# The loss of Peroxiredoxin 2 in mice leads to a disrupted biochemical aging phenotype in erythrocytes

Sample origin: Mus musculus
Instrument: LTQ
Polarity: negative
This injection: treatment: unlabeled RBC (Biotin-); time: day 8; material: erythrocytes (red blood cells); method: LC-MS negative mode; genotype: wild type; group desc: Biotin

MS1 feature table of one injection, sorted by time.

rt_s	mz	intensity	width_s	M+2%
317	750.6	5.4e3	2	-
317	176.2	5.0e3	5	-
317	218.3	5.0e3	4	-
317	142.2	4.8e3	3	-
317	294.3	4.8e3	5	-
317	178.2	4.3e3	10	-
317	527.3	4.0e3	5	-
317	868.4	2.9e3	3	-
317	349.2	2.8e3	6	-
318	448.5	1.4e4	3	-
318	761.6	1.3e4	2	-
318	393.4	1.3e4	3	-
318	365.3	1.3e4	3	-
318	169.3	1.2e4	3	-
318	501.3	1.1e4	2	-
318	368.3	1.1e4	4	-
318	722.6	1.0e4	2	-
318	487.7	1.0e4	2	-
318	350.3	8.5e3	3	-
318	822.2	8.0e3	5	-
318	814.4	8.0e3	3	-
318	386.0	7.5e3	3	-
318	422.7	7.2e3	2	-
318	116.2	7.1e3	4	-
318	610.3	6.8e3	3	-
318	830.7	5.9e3	2	-
318	883.9	5.1e3	3	-
318	543.2	4.9e3	4	-
318	795.4	4.5e3	2	-
318	678.1	4.5e3	3	-
318	871.2	2.8e3	3	-
318	579.7	2.8e3	6	-
318	361.3	1.2e4	2	-
318	532.2	1.1e4	2	-
318	548.3	1.0e4	2	-
318	379.3	8.2e3	5	-
318	692.1	8.0e3	2	-
318	462.4	8.0e3	2	-
318	363.0	7.1e3	5	-
318	231.1	6.6e3	3	-
318	645.7	5.0e3	2	-
318	828.5	3.6e3	4	-
319	461.4	1.4e4	1	-
319	495.0	7.3e3	2	-
319	286.4	6.9e3	5	-
319	320.6	6.9e3	2	-
319	856.3	5.9e3	2	-
319	337.4	5.9e3	6	-
319	504.4	5.6e3	3	-
319	660.7	5.2e3	4	-
319	594.1	4.5e3	2	-
319	406.4	1.1e4	3	-
319	502.4	9.4e3	3	-
319	490.7	8.1e3	5	-
319	475.4	1.3e4	3	-
319	137.2	8.0e3	2	-
319	412.2	6.0e3	2	-
319	342.2	5.7e3	3	-
319	483.4	4.8e3	2	-
319	680.4	3.8e3	3	-
319	458.2	3.6e3	6	-
320	489.4	9.8e3	1	-
320	392.5	8.4e3	6	-
320	242.3	7.3e3	4	-
320	371.1	7.1e3	2	-
320	561.5	6.5e3	2	-
320	391.0	6.4e3	3	-
320	395.6	5.3e3	3	-
320	209.2	5.1e3	2	-
320	588.5	4.8e3	5	-
320	344.1	4.6e3	3	-
320	377.2	3.9e3	2	-
320	665.3	3.6e3	3	-
320	762.3	1.3e4	3	-
320	421.4	1.2e4	2	-
320	631.2	1.1e4	3	-
320	132.1	1.0e4	2	-
320	472.2	8.4e3	2	-
320	537.7	8.0e3	2	-
320	287.5	7.8e3	4	-
320	336.4	7.6e3	5	-
320	634.6	7.2e3	3	-
320	670.5	6.7e3	2	-
320	892.7	6.4e3	3	-
320	598.4	5.6e3	4	-
320	450.4	5.3e3	5	-
320	434.2	4.5e3	2	-
320	849.2	3.9e3	3	-
320	885.1	3.1e3	7	-
321	435.4	9.7e3	2	-
321	697.0	7.9e3	3	-
321	595.3	6.9e3	5	-
321	642.4	6.3e3	3	-
321	246.4	6.2e3	3	-
321	492.7	6.1e3	3	-
321	607.2	5.5e3	2	-
321	721.7	5.3e3	4	-
321	196.2	5.2e3	3	-
321	528.8	4.5e3	2	-
321	731.7	4.0e3	3	-
321	358.0	3.2e3	3	-
321	484.3	1.3e4	2	-
321	388.2	1.1e4	3	-
321	387.4	9.9e3	2	-
321	154.2	6.7e3	3	-
321	234.2	6.0e3	4	-
321	539.4	5.6e3	4	-
321	599.1	5.0e3	2	-
321	232.1	4.4e3	4	-
321	262.2	4.2e3	6	-
321	523.2	4.2e3	3	-
321	634.1	3.7e3	3	-
321	585.2	3.6e3	10	-
322	217.2	1.1e4	2	-
322	427.2	1.0e4	2	-
322	456.3	8.8e3	5	-
322	407.5	6.9e3	4	-
322	679.7	5.5e3	5	-
322	452.5	5.3e3	4	-
322	577.0	4.7e3	3	-
322	412.4	4.4e3	2	-
322	857.6	3.1e3	4	-
322	423.3	9.8e3	3	-
322	289.3	6.5e3	5	-
322	170.3	5.2e3	10	-
322	450.9	4.1e3	3	-
322	491.3	3.9e3	5	-
322	701.4	3.4e3	4	-
322	605.9	2.3e3	4	-
322	625.6	1.9e3	3	-
322	354.0	1.1e4	2	-
322	324.6	1.0e4	3	-
322	418.5	9.1e3	5	-
322	664.5	5.2e3	2	-
322	384.4	5.1e3	11	-
322	470.7	3.0e3	3	-
322	792.4	2.7e3	2	-
323	656.5	1.1e4	1	-
323	373.3	1.1e4	7	-
323	323.3	8.9e3	4	-
323	382.6	7.0e3	8	-
323	363.2	6.7e3	6	-
323	719.5	6.3e3	4	-
323	436.8	4.7e3	4	-
323	632.2	4.4e3	2	-
323	389.6	4.3e3	2	-
323	434.7	4.0e3	3	-
323	766.7	3.4e3	4	-
323	426.2	7.7e3	3	-
323	335.3	6.8e3	7	-
323	467.3	5.4e3	4	-
323	624.6	4.2e3	7	-
324	527.2	1.1e4	3	-
324	354.7	1.1e4	5	-
324	566.3	1.0e4	3	-
324	528.3	8.4e3	2	-
324	521.6	6.7e3	5	-
324	438.5	6.7e3	7	-
324	530.2	6.5e3	3	-
324	487.3	6.2e3	5	-
324	178.3	5.8e3	6	-
324	416.3	4.6e3	3	-
324	870.3	3.6e3	2	-
324	523.6	3.1e3	4	-
324	640.7	2.7e3	2	-
324	420.4	1.2e4	5	-
324	367.4	1.2e4	8	-
324	392.7	9.1e3	8	-
324	430.3	7.5e3	4	-
324	358.4	6.8e3	4	-
324	356.1	6.7e3	3	-
324	408.3	6.3e3	4	-
324	371.3	6.2e3	6	-
324	877.6	5.9e3	3	-
324	264.3	4.5e3	6	-
324	681.4	3.5e3	3	-
324	238.4	3.3e3	3	-
324	486.3	3.3e3	5	-
324	823.4	3.1e3	3	-
324	389.3	1.3e4	3	-
324	453.3	9.0e3	3	-
324	334.4	8.7e3	4	-
324	465.2	7.4e3	5	-
324	503.5	6.4e3	2	-
324	678.2	5.7e3	3	-
324	855.5	5.3e3	5	-
324	247.1	4.2e3	3	-
324	542.4	3.5e3	3	-
324	871.3	3.2e3	3	-
324	591.6	3.1e3	4	-
325	393.2	8.5e3	5	-
325	274.6	6.8e3	4	-
325	260.2	6.0e3	1	-
325	868.2	5.7e3	2	-
325	181.2	5.4e3	6	-
325	391.2	5.1e3	4	-
325	682.7	4.9e3	3	-
325	220.4	4.6e3	5	-
325	224.3	4.2e3	8	-
325	693.5	3.4e3	3	-
325	609.1	3.3e3	5	-
325	737.5	2.9e3	7	-
325	570.2	1.3e4	2	-
325	235.3	1.1e4	1	-
325	411.4	7.6e3	10	-
325	470.3	6.4e3	7	-
325	654.3	5.9e3	3	-
325	653.4	5.9e3	3	-
325	266.2	4.1e3	3	-
325	377.5	3.8e3	8	-
325	554.4	3.7e3	3	-
325	787.8	3.7e3	4	-
325	232.2	3.4e3	1	-
325	407.1	1.2e4	4	-
325	287.2	1.1e4	5	-
325	451.4	1.1e4	3	-
325	514.4	1.0e4	1	-
325	810.4	9.8e3	2	-
325	723.4	7.4e3	3	-
325	599.3	7.4e3	3	-
325	884.3	6.8e3	3	-
325	631.6	6.1e3	3	-
325	630.9	5.3e3	2	-
325	542.0	4.6e3	3	-
325	126.1	4.0e3	12	-
326	558.5	1.3e4	3	-
326	583.2	1.1e4	3	-
326	401.2	9.6e3	18	-
326	790.6	7.7e3	3	-
326	376.5	7.5e3	4	-
326	820.0	7.3e3	4	-
326	636.4	7.3e3	3	-
326	766.4	5.9e3	3	-
326	594.4	5.3e3	7	-
326	263.0	4.5e3	3	-
326	662.0	4.5e3	3	-
326	861.5	3.9e3	3	-
326	666.3	3.6e3	7	-
326	738.5	3.6e3	5	-
326	751.6	3.0e3	3	-
326	826.5	2.6e3	6	-
326	642.6	2.5e3	3	-
326	686.4	2.4e3	3	-
326	140.2	2.3e3	6	-
326	441.3	1.3e4	4	-
326	442.4	1.1e4	4	-
326	606.1	1.1e4	2	-
326	518.5	1.0e4	3	-
326	440.4	9.6e3	3	-
326	390.4	8.0e3	5	-
326	380.2	7.1e3	2	-
326	370.5	6.4e3	2	-
326	808.9	6.3e3	3	-
326	695.4	6.2e3	3	-
326	557.3	6.2e3	3	-
326	424.3	5.3e3	7	-
326	590.4	4.8e3	8	-
326	503.0	4.1e3	5	-
326	322.4	4.0e3	4	-
326	770.6	3.2e3	3	-
326	668.2	2.7e3	3	-
327	848.2	6.6e3	2	-
327	494.4	6.4e3	3	-
327	194.2	6.4e3	6	-
327	731.5	6.0e3	3	-
327	245.2	5.8e3	3	-
327	689.0	4.8e3	2	-
327	860.7	3.1e3	6	-
327	845.1	2.5e3	3	-
327	337.3	1.3e4	2	-
327	496.1	1.1e4	4	-
327	660.8	1.0e4	9	-
327	307.3	9.3e3	2	-
327	431.4	8.3e3	8	-
327	515.4	5.2e3	7	-
327	674.5	4.3e3	3	-
327	458.9	3.1e3	4	-
327	204.2	2.7e3	5	-
327	683.0	2.5e3	3	-
327	692.9	6.9e3	3	-
327	463.3	6.3e3	4	-
327	414.2	5.9e3	9	-
327	118.2	5.2e3	7	-
327	479.3	4.8e3	6	-
327	549.4	3.6e3	5	-
328	520.5	1.3e4	8	-
328	399.3	1.1e4	6	-
328	205.2	8.2e3	6	-
328	180.2	7.1e3	6	-
328	292.5	6.8e3	3	-
328	551.4	4.5e3	2	-
328	216.2	4.0e3	9	-
328	687.5	3.2e3	5	-
328	450.4	3.1e3	4	-
328	806.4	2.7e3	5	-
328	563.7	2.4e3	4	-
328	506.3	1.1e4	3	-
328	692.3	9.3e3	10	-
328	664.3	7.9e3	2	-
328	432.3	7.0e3	3	-
328	870.3	6.7e3	5	-
328	573.4	5.8e3	5	-
328	578.5	5.2e3	3	-
328	225.0	5.1e3	3	-
328	580.4	5.0e3	7	-
328	579.5	5.0e3	4	-
328	676.6	4.7e3	5	-
328	539.6	3.9e3	5	-
328	836.8	3.9e3	4	-
328	560.6	1.3e4	6	-
328	834.3	1.1e4	3	-
328	356.6	7.4e3	2	-
328	465.4	7.4e3	5	-
328	574.3	7.1e3	2	-
328	736.3	5.4e3	4	-
328	586.3	5.3e3	2	-
328	616.4	4.6e3	3	-
328	651.9	4.4e3	5	-
328	710.4	4.3e3	3	-
328	553.3	3.3e3	3	-
329	597.6	1.2e4	4	-
329	519.6	1.1e4	6	-
329	680.6	9.7e3	5	-
329	679.6	8.9e3	4	-
329	529.1	8.5e3	4	-
329	572.4	8.3e3	4	-
329	550.5	7.6e3	3	-
329	852.5	6.8e3	5	-
329	274.4	6.8e3	3	-
329	387.2	6.2e3	4	-
329	521.6	6.2e3	6	-
329	203.1	5.1e3	2	-
329	260.1	5.0e3	8	-
329	872.1	5.0e3	2	-
329	540.6	4.8e3	7	-
329	733.5	3.8e3	3	-
329	370.2	3.5e3	3	-
329	600.8	1.3e4	2	-
329	599.3	1.2e4	3	-
329	467.7	1.1e4	2	-
329	877.4	1.1e4	3	-
329	558.4	1.0e4	3	-
329	290.6	1.0e4	2	-
329	678.7	9.8e3	5	-
329	856.8	9.6e3	4	-
329	374.4	8.7e3	8	-
329	480.4	8.4e3	12	-
329	690.4	8.2e3	5	-
329	421.0	8.2e3	3	-
329	657.2	7.2e3	1	-
329	436.4	6.4e3	4	-
329	168.1	6.4e3	9	-
329	495.3	5.3e3	7	-
329	730.8	5.3e3	3	-
329	797.3	4.9e3	3	-
329	588.4	4.8e3	3	-
329	625.7	2.9e3	4	-
330	468.4	1.3e4	4	-
330	662.5	1.3e4	2	-
330	677.8	1.2e4	4	-
330	478.3	1.1e4	3	-
330	231.2	1.0e4	6	-
330	454.6	9.9e3	3	-
330	455.4	9.6e3	2	-
330	498.2	9.5e3	1	-
330	275.2	8.8e3	6	-
330	443.3	7.3e3	7	-
330	889.6	6.0e3	3	-
330	822.2	4.6e3	4	-
330	202.2	4.4e3	6	-
330	593.4	4.2e3	5	-
330	310.3	4.0e3	2	-
330	372.1	8.5e3	4	-
330	859.4	5.7e3	6	-
330	503.7	4.3e3	3	-
330	598.1	5.8e3	4	-
330	391.0	5.0e3	3	-
330	864.8	2.9e3	4	-
330	901.4	2.6e3	5	-
331	373.3	1.1e4	2	-
331	460.5	7.8e3	10	-
331	289.2	7.7e3	3	-
331	209.1	7.6e3	3	-
331	292.5	7.3e3	2	-
331	569.0	6.0e3	3	-
331	376.4	5.4e3	2	-
331	226.1	5.1e3	3	-
331	324.6	4.9e3	6	-
331	706.3	4.8e3	4	-
331	632.6	1.1e4	7	-
331	506.7	9.9e3	6	-
331	419.3	9.4e3	7	-
331	722.4	8.5e3	4	-
331	494.8	8.4e3	3	-
331	433.4	8.1e3	2	-
331	645.9	7.8e3	3	-
331	434.4	6.3e3	3	-
331	565.0	5.8e3	2	-
331	335.4	5.3e3	4	-
331	552.0	4.8e3	1	-
